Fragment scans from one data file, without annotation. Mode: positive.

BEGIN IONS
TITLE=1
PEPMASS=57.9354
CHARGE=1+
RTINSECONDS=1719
41.0265 6
41.0389 3
42.0349 25
42.0583 1
42.5597 1
43.0423 15
55.9341 6
56.0485 2
57.9354 100
END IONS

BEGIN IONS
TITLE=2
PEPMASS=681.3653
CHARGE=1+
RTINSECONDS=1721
120.0792 27
201.1210 8
234.1605 10
249.1230 13
272.1668 29
273.1553 12
274.1496 27
316.2024 11
355.1913 8
392.2318 9
419.2188 17
420.2252 16
422.2067 6
426.2242 10
427.2370 18
445.2418 21
446.2224 7
455.7393 9
503.2661 21
507.2712 24
519.2563 8
520.2679 17
521.2769 15
522.2804 6
547.2947 10
563.2971 13
564.3102 11
574.3015 8
591.3073 8
592.3192 17
598.7820 9
617.2690 18
627.3317 7
653.7527 7
663.3500 29
681.3583 100
END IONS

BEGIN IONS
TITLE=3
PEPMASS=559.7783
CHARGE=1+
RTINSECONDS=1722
40.9622 38
45.0346 32
70.0660 24
86.0940 28
87.0997 18
103.0402 100
110.0696 31
133.0824 18
136.0758 26
148.0608 21
159.0777 17
173.0601 25
177.1074 19
205.1201 20
217.0798 31
222.1140 21
237.1215 83
238.1218 75
261.1150 49
287.1965 17
323.1740 24
348.2314 16
354.1776 16
429.2242 18
443.7161 18
447.2074 18
455.2531 39
488.3034 25
498.2454 17
509.2426 19
515.2463 20
520.2283 30
523.7673 39
537.2311 16
550.7698 28
559.7848 26
END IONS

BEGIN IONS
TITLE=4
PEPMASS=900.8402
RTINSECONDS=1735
309.1933 2
372.1992 2
373.1314 3
410.0910 2
483.2773 2
489.0806 1
527.2546 1
621.7008 2
644.7312 2
652.7252 2
653.7406 2
657.3738 2
665.1570 2
676.3197 2
750.2241 3
814.8037 2
823.3065 2
832.2860 3
838.3041 2
855.7140 3
861.1484 2
863.3350 3
863.8184 3
869.3163 2
870.3178 2
879.3113 3
879.3494 2
880.7032 6
883.3159 2
884.7786 2
885.6102 1
891.8316 17
892.3275 3
892.8090 2
893.3144 3
900.8342 100
END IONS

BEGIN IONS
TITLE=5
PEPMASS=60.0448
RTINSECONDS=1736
42.0345 14
43.0179 24
44.0503 100
45.0576 32
END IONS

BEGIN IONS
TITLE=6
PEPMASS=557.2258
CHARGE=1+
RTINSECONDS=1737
70.0254 5
82.0634 8
86.0981 8
120.0779 8
132.1030 5
169.1295 2
188.0992 4
215.1236 4
229.1162 3
263.1458 5
304.1802 4
326.1723 11
328.2204 4
329.2244 16
365.1211 6
381.1224 6
412.0918 10
418.7551 5
421.2135 2
425.1367 4
425.2348 3
426.2360 4
427.1165 3
444.2604 3
447.2011 3
451.1515 7
462.0407 2
470.1380 8
475.9828 10
478.8269 6
513.1928 7
523.0298 5
524.8752 4
530.0047 8
533.7092 4
557.2234 100
END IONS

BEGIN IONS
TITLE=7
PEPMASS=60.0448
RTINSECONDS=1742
42.0355 4
43.0189 30
44.0504 100
45.0583 34
60.0430 3
END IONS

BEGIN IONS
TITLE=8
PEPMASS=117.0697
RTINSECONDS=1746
44.9921 8
55.9350 8
60.9868 5
67.9350 4
71.9294 100
72.9370 76
72.9865 5
84.9381 6
88.9321 19
91.0539 3
115.0544 3
END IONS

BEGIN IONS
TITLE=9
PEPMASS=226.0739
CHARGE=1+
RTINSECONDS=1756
69.0708 3
70.0668 29
84.0138 19
86.0678 9
98.9775 37
99.0089 3
106.0725 4
110.0952 10
110.9738 3
114.0912 10
122.9891 4
126.9801 12
128.0605 15
137.0019 5
142.0256 5
144.0799 3
145.0990 9
155.9611 4
169.0719 8
170.0950 19
180.0647 7
180.0835 37
180.1363 10
182.0619 7
184.9299 11
190.0899 10
197.0694 100
198.0747 52
208.0684 5
211.0988 5
END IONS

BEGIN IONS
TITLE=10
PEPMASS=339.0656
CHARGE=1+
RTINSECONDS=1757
72.0813 19
96.9385 14
113.0615 8
113.9624 6
162.0200 31
165.0874 6
167.0924 10
172.8564 7
180.9914 7
185.1191 9
189.0954 6
195.0952 16
197.0477 9
203.0686 12
208.0512 8
208.9138 7
223.1863 7
250.0112 7
252.0666 16
254.0092 9
254.0458 19
259.9860 10
260.1210 25
267.0517 13
277.0616 29
278.9859 6
280.0448 22
293.0535 19
295.0748 100
295.2337 14
301.9880 6
303.0866 6
303.1146 9
321.0555 7
337.1892 8
339.0660 22
END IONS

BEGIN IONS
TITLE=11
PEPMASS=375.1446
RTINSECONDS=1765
55.0561 24
55.9344 13
87.0520 21
98.0576 22
125.0954 41
126.9677 36
136.0757 20
141.0142 34
158.9357 16
170.0496 10
173.0261 80
174.1395 16
195.0679 33
197.0235 11
199.0300 10
205.0613 11
213.0736 9
213.1188 11
215.0384 21
216.0861 13
219.0298 15
226.1176 49
239.0313 41
257.0460 100
264.1051 15
273.1103 31
275.0568 16
285.0624 44
301.0617 27
328.9859 16
331.1378 16
334.1126 26
343.1665 18
355.1432 10
356.7612 19
357.1638 31
END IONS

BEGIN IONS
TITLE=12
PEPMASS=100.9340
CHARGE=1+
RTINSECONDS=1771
43.0179 2
44.0505 11
51.9412 2
55.0544 8
55.9351 26
56.9412 2
72.9375 100
END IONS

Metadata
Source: Homo sapiens
Instrument: 6545 Q-TOF LC/MS
Study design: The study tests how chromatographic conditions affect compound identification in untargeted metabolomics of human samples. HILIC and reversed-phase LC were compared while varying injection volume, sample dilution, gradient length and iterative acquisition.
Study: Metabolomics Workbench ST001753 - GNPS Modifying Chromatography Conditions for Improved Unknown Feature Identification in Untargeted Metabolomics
